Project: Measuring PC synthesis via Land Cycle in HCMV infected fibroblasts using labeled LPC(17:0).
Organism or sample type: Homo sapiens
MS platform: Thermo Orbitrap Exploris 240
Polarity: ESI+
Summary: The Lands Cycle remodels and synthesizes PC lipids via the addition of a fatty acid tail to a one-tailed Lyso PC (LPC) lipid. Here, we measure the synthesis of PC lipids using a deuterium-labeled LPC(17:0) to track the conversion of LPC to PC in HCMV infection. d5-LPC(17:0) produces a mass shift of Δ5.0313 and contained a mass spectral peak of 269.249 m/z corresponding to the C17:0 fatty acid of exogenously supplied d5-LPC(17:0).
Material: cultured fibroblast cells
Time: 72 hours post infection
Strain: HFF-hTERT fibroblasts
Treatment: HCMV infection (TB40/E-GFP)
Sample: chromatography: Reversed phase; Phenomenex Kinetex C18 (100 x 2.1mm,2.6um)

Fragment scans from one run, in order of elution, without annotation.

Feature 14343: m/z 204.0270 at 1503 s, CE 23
(61.0785,1576),(131.1533,1852),(204.0271,10000)

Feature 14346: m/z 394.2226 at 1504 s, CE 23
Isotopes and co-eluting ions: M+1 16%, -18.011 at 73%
(88.1110,10000),(105.9576,8023),(113.0937,9424),(138.1731,9175),(247.7274,8778),(255.0705,8887),(360.9117,9261)

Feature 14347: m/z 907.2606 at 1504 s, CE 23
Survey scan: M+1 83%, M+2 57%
(107.9670,10000),(117.1085,6338),(429.0833,7451),(589.7733,7246),(760.0018,6738)

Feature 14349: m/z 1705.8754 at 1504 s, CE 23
(186.2988,7886),(195.0400,9707),(218.6104,8296),(242.8473,8926),(249.2746,9136),(288.8335,10000),(328.0009,8784),(470.3240,8838),(1153.1514,9990)

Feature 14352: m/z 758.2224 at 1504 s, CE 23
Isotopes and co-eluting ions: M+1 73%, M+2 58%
(149.0452,1144),(167.0557,1027),(221.0845,990),(225.0437,826),(239.0947,2605),(281.0508,3298),(299.0616,10000),(341.0184,618),(355.0699,3586),(359.0284,3408),(415.0366,4045),(429.0883,6401),(503.1076,5923),(758.2194,709)

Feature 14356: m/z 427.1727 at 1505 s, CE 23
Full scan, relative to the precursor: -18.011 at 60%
(59.0054,1541),(61.0126,1635),(81.1175,1525),(109.0181,1599),(196.8448,1671),(202.0656,3174),(313.9434,1913),(336.0707,1746),(351.6712,1494),(354.9967,1705),(427.1730,10000)

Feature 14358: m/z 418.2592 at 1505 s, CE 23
(60.0358,8169),(133.0903,8662),(350.3626,9854),(368.9944,9370),(415.2648,10000)

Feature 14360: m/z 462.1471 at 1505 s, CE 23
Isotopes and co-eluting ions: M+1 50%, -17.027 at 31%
(71.9162,10000),(243.1030,9565),(243.7323,9648),(245.1608,7622),(328.8306,8872),(392.9558,8027),(444.4268,8564)

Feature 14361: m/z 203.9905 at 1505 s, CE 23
(45.8046,1660),(55.5730,1486),(66.5507,1491),(73.2442,1347),(74.7830,1349),(94.1976,1413),(96.6092,1475),(100.7068,1540),(120.2549,1481),(121.8264,1448),(123.5725,1547),(148.7107,1632),(153.5350,1709),(203.9908,10000)

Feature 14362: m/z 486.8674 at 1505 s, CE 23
(187.0574,8003),(358.0041,9434),(396.4885,8057),(400.4424,10000)

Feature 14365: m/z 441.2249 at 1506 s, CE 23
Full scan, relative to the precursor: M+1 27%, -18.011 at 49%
(57.9124,489),(60.9821,400),(125.9323,377),(223.8911,380),(441.2247,10000)

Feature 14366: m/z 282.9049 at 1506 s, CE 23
(57.8969,9950),(98.9151,9214),(159.0445,8020),(262.0947,10000)

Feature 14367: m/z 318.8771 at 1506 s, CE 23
(76.0341,9199),(128.0990,9150),(200.9193,10000),(212.1982,8862),(234.2765,9795),(268.7903,8799),(277.7686,8276)

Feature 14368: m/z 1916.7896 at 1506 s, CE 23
(167.4365,7969),(279.7260,8569),(325.7807,9336),(364.5298,9180),(378.8196,9253),(1124.5232,10000),(1162.8463,8389),(1552.8359,9487),(1561.8499,9526)

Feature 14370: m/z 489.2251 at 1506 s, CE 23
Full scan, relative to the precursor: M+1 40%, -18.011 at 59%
(132.0664,988),(137.9364,1066),(171.9401,985),(406.2882,1018),(414.4505,1072),(454.7570,1076),(455.7878,1141),(489.2247,10000)

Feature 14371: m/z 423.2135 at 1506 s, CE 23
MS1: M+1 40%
(86.9872,695),(88.9781,755),(316.9889,799),(347.1122,812),(401.7450,866),(423.2141,10000)

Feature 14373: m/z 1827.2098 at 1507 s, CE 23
(154.7260,7451),(330.8691,8394),(374.9732,9653),(427.4147,10000),(498.5371,8008),(825.2102,8481),(909.6938,9624)

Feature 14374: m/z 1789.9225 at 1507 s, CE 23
(156.6432,9004),(193.2087,8228),(195.6826,8574),(273.3358,9512),(393.1942,10000),(478.4765,9624),(949.2018,8599)

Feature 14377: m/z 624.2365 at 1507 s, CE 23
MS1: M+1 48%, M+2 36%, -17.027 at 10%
(142.9769,6255),(159.0565,6416),(194.1866,6060),(221.0849,10000),(239.0948,8716),(295.1038,8945),(320.9387,6362),(386.7098,6396),(388.1434,7017),(522.6274,6592)

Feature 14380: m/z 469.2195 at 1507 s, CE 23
(65.9776,3135),(102.0948,3435),(370.4523,3879),(469.2205,10000)

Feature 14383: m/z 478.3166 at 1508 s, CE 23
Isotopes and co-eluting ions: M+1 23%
(88.9983,7422),(108.0776,9370),(184.0555,7964),(264.2166,8145),(279.1137,10000)

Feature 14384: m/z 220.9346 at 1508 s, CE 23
(60.0678,2494),(90.9767,10000),(182.9099,2575)

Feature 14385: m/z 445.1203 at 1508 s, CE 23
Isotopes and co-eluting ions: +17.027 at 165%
(52.9018,5586),(63.9470,5352),(67.0169,6523),(117.8719,6206),(159.0820,5210),(231.7471,5483),(256.8232,5664),(274.1333,5781),(341.0188,7417),(359.0285,10000),(376.2791,5776)

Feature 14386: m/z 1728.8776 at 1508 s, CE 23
(162.5999,10000),(162.7530,8550),(163.2106,8145),(253.3530,8076),(320.7012,8071),(330.3187,8350),(388.2656,8091),(555.8892,8154),(652.0921,8789),(1179.1405,9731),(1352.8589,9424)

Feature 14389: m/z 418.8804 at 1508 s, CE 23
(59.4626,8477),(90.8318,8906),(97.5214,8867),(103.8641,10000),(122.6931,8652),(186.7543,9072),(191.0976,8921),(238.6540,8198),(407.8507,8613)

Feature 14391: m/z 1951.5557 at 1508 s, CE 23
(171.4180,8740),(413.8246,7031),(574.0093,7305),(717.2380,7417),(744.5468,10000),(824.3245,9414),(931.7035,8950),(1068.9823,8247)

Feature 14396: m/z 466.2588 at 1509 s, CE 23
(60.8890,9463),(76.2606,7798),(95.3727,7671),(102.1478,8286),(112.7790,8813),(145.7118,7593),(168.6056,7344),(199.5757,7681),(222.3209,8486),(265.5372,9346),(363.0825,10000),(447.8561,8462)

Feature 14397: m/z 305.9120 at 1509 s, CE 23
(52.9426,9814),(69.8828,8364),(138.0308,10000)

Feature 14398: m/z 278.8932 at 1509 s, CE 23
(202.0655,10000),(261.2231,5821)

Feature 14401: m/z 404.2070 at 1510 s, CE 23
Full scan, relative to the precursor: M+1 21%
(62.9062,5073),(71.0190,5991),(75.9943,5869),(143.1903,5991),(170.1766,5317),(202.0656,10000),(204.2092,6895)

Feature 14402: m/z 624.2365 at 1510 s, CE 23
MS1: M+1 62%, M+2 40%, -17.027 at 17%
(103.8696,9048),(119.0089,8984),(204.0193,8843),(253.1919,10000),(550.2106,9263)

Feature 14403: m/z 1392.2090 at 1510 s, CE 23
(161.8974,8345),(185.0671,8765),(227.8179,8584),(296.0751,8550),(402.3333,8364),(456.7900,8521),(470.9370,8232),(503.8353,9160),(546.7962,8159),(684.6229,10000),(1302.4204,9956)

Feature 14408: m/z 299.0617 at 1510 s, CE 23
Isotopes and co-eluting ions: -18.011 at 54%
(58.0224,5988),(93.1036,6761),(109.8911,6619),(184.0093,6838),(225.1284,10000)

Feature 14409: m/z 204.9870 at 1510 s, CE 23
(88.9782,2058),(110.0788,1105),(154.1659,1238),(184.9830,1198),(204.9871,10000)

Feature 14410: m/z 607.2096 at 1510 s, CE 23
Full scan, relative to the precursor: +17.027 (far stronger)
(86.0380,2029),(166.1348,2155),(203.0850,10000),(225.1090,1989),(229.7542,2035),(275.8375,2428),(326.7263,1790),(379.0502,2101)

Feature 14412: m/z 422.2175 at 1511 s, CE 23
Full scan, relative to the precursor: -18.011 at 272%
(92.2380,7446),(98.1990,7329),(110.8863,10000),(163.3608,6733),(176.2618,7495),(335.1596,7637)

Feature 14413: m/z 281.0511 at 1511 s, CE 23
(53.8595,3901),(55.1812,4343),(57.4367,3757),(58.1098,3657),(191.5950,4517),(281.0511,10000)

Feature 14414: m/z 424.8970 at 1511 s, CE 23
(130.0247,9166),(200.7652,10000),(335.3819,9428)

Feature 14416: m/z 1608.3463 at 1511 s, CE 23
(173.9510,7485),(177.0338,10000),(275.9401,8057),(487.4729,7734),(514.6482,9238),(691.2397,8638),(1356.9020,9321)

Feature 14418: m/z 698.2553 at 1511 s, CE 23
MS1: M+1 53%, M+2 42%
(221.0847,6094),(221.8291,4412),(239.0946,9155),(260.1512,3892),(272.1674,3926),(295.1029,6982),(369.1222,10000),(416.3338,3989),(428.4149,4160)

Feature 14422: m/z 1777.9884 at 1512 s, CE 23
(202.0887,10000),(406.8637,4722),(492.8108,6880),(627.9694,5698),(869.5789,5708),(947.4401,5713),(1464.3553,5625),(1570.4301,6606)

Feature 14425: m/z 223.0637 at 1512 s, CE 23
(83.0180,1415),(98.0685,1411),(223.0634,10000)

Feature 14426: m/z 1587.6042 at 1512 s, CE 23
(153.5427,7568),(203.1945,10000),(208.5722,6211),(302.1600,6782),(369.0875,6782),(385.0363,7617),(458.2178,6353)

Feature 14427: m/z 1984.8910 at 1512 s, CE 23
(202.0657,10000),(303.9214,7227),(414.5534,6792),(490.9998,7168),(1159.0022,7969)

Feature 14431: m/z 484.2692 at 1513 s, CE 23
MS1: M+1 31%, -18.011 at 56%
(88.8674,3328),(259.7497,3694),(309.1065,3677),(347.1006,3877),(376.8769,3701),(430.8439,4077),(446.4996,3408),(484.2753,10000)

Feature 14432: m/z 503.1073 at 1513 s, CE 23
(65.9916,2288),(138.1368,1945),(169.1302,1931),(184.1125,2119),(196.0950,2489),(243.2542,1969),(281.0510,3823),(299.0609,10000),(415.0363,7173)

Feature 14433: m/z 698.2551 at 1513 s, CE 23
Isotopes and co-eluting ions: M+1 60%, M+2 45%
(87.2289,8853),(103.7135,8262),(109.2021,8140),(122.7969,10000),(147.5955,8643),(150.2854,8652),(162.2000,9189),(169.6416,9448),(187.7115,9648),(188.5045,9253),(202.4312,9170),(478.7590,9282),(570.3185,9102)

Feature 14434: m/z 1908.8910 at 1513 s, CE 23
(150.1450,8169),(189.1727,7495),(261.2592,9014),(266.4979,7637),(356.5796,7549),(400.4796,8418),(413.8170,9150),(445.3405,7388),(514.3212,8848),(555.8658,9326),(785.9640,9014),(881.0229,7954),(1264.6990,10000),(1510.9755,8745)

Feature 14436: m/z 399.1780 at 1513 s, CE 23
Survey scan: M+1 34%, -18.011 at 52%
(156.0388,273),(249.8283,263),(262.1605,268),(399.1776,10000)

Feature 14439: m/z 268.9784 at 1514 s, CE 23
(77.0576,8271),(124.8599,7627),(167.9890,10000),(183.1845,8149)

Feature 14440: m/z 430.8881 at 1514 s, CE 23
(62.0571,3740),(75.1046,4026),(145.9574,3533),(266.9716,3787),(361.0257,10000)

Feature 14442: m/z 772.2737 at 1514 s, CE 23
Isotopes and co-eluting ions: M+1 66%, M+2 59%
(120.0872,9736),(141.9029,9111),(251.0392,9775),(254.9387,9092),(258.7463,8638),(295.1042,10000),(364.8958,8633),(368.6784,8774),(568.7134,9624)

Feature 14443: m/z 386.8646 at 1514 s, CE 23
(50.6607,8872),(57.9688,9541),(97.8776,8906),(110.5346,8979),(127.2058,9590),(142.2214,10000),(253.4690,9370)

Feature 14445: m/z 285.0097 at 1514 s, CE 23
(90.0569,9034),(236.2664,10000)

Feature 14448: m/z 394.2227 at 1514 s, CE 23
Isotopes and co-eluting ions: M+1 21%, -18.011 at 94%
(129.8857,6960),(166.1024,6750),(202.0658,10000),(226.1507,7194),(246.7677,6929),(272.2296,7132),(288.0910,7270),(366.1353,7999)

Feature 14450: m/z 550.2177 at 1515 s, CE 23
(95.0775,8838),(181.9021,8535),(183.8370,10000),(347.9982,9155),(380.4626,8384),(529.0821,9541),(545.6517,9204)

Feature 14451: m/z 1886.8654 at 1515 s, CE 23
(167.3820,5615),(175.0126,5288),(196.6097,5972),(202.0888,10000),(274.5739,6309),(349.8457,5405),(459.6055,6987),(595.0129,6343),(687.2251,7104),(1133.3835,6104)

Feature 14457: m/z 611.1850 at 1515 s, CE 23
(183.8071,2908),(356.0696,4321),(357.0685,7329),(358.0685,10000),(541.3445,3008)

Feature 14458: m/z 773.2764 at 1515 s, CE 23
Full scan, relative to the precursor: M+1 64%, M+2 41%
(93.1009,8340),(349.2803,8340),(426.3464,9932),(495.9876,9028),(553.5385,8760),(589.8195,10000)

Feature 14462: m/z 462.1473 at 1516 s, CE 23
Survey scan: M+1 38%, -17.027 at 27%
(64.9269,7832),(229.2173,7617),(230.7939,10000),(371.1873,8408)

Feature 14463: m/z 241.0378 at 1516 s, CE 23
(53.5113,9019),(58.1811,7476),(65.8166,7812),(68.6482,7837),(72.2663,10000),(76.4401,8516),(97.0734,9102),(131.0931,7554),(152.8487,8057),(157.7090,7646),(173.3852,8315),(192.7086,7451),(226.5345,8047)

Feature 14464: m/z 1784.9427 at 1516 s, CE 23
(151.9846,5684),(160.8566,5371),(202.0886,10000),(218.9188,5234),(709.7941,5645),(752.3801,6162),(761.8645,5464),(848.2007,5923),(1764.2638,6670)

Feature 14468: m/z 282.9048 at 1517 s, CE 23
(88.8612,9240),(163.8657,8867),(198.7830,10000)

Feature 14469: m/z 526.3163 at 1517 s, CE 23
(117.1170,9956),(146.9510,8379),(311.9073,9097),(466.4301,10000)

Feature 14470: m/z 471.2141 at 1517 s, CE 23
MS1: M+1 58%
(50.9492,2253),(61.0601,2316),(70.9814,2026),(97.0757,2310),(97.9641,2224),(99.1121,2366),(471.2150,10000)

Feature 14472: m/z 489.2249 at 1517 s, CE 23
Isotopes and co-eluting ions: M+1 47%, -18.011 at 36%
(56.5168,710),(71.1123,746),(113.7255,718),(172.7479,803),(268.1321,714),(322.5571,744),(363.8553,924),(489.2242,10000)

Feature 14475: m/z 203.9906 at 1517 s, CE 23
(48.9361,2244),(49.9328,2071),(124.1030,1908),(202.1715,2248),(203.9903,10000)

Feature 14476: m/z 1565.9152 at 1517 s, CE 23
(176.1779,7871),(194.8809,9419),(209.1618,8198),(233.9958,9404),(673.4204,8535),(751.1006,9736),(1304.3854,10000),(1511.9026,8994)

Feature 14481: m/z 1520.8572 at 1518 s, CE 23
(264.8725,8530),(273.9316,9399),(290.4010,8462),(359.2130,10000),(360.1023,8086),(482.2216,9043),(519.3014,9717),(589.4465,9390),(689.9488,9902),(704.5838,9224)

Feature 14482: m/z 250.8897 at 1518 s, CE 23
(95.9774,1608),(135.0800,2144),(153.0780,1859),(168.9391,1948),(203.0853,10000)

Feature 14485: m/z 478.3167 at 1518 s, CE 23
(68.8989,9644),(76.9603,9409),(85.9303,9863),(150.1648,8359),(231.9205,8667),(282.0363,10000)

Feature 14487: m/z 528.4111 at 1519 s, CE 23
(103.9611,8696),(104.8997,8374),(480.9180,10000),(519.8056,9751)

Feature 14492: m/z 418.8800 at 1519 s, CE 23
(62.0876,9238),(93.9929,9087),(107.1200,9351),(119.1195,8252),(142.9545,8491),(147.8201,10000),(409.4128,8657)

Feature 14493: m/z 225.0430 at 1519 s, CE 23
(171.9134,2021),(203.0858,10000),(225.0431,7603)

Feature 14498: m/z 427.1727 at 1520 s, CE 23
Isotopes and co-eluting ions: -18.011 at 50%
(67.8810,1610),(109.0857,1715),(204.2831,1821),(427.1726,10000)

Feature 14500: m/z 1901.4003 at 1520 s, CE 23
(284.4314,9443),(338.6609,9727),(535.5201,8960),(718.8685,9019),(725.2715,8994),(887.6514,9697),(989.8428,9082),(1429.2363,10000)

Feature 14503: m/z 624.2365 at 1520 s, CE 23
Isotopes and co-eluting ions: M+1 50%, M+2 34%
(87.8888,8569),(180.9662,8931),(186.1089,8911),(191.9246,9551),(295.1036,10000),(512.3793,8960)

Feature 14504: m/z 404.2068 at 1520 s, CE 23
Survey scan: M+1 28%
(56.0373,7554),(66.9973,7583),(87.8803,7358),(90.9477,7744),(160.9301,7378),(313.7746,8066),(367.2559,8721),(371.1002,10000)

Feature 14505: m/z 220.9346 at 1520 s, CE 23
(51.9602,2490),(90.9767,10000),(196.8146,2876)

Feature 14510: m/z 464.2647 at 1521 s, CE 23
(50.9450,9370),(59.9354,9531),(122.0561,9424),(125.9515,9233),(302.2713,10000),(358.2678,9526)

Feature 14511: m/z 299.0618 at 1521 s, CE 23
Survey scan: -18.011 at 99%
(97.1206,9558),(257.7997,7478),(299.0609,10000)

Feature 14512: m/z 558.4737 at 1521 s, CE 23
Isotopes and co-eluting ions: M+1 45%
(96.9637,9443),(113.0495,9277),(386.0487,10000),(399.1978,9604),(427.0810,8687),(464.1653,7974)

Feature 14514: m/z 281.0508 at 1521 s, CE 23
(82.9375,5068),(85.9891,5322),(202.0655,10000),(272.1440,5029),(281.0523,7646)

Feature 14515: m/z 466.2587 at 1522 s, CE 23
(51.6615,9014),(55.9214,8618),(65.7604,9800),(69.2331,8647),(75.7276,8198),(83.1830,7417),(107.1581,8989),(148.5845,8276),(173.5042,10000),(236.3069,7749),(376.2622,8945)

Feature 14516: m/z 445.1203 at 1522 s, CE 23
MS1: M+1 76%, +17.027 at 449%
(55.2127,4373),(80.3735,4160),(128.5734,4824),(138.1960,4421),(232.4668,4312),(242.1761,4324),(336.3571,4351),(359.0288,10000)

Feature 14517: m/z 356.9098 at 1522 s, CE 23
(73.0468,10000),(174.0121,6514),(260.7746,6753),(332.9217,7125)

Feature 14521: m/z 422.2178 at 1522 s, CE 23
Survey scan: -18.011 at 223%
(56.1645,5068),(84.9529,4941),(85.9532,6792),(105.4110,5537),(106.5671,5400),(202.0656,10000)

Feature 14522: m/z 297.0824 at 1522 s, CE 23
(128.0196,8384),(158.8217,8327),(291.0052,10000)

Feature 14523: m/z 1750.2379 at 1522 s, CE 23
(183.4532,8022),(192.3127,7700),(210.0227,8623),(233.1526,7642),(613.5649,7368),(1408.4962,10000)

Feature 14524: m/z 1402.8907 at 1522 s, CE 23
(162.0454,8521),(189.8327,9004),(205.8822,8657),(366.8425,8711),(418.2147,10000),(487.2462,8872),(669.8892,8950)

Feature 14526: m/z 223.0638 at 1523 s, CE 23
(49.9626,1294),(78.9103,1554),(114.0160,1283),(147.1138,1449),(223.0636,10000)
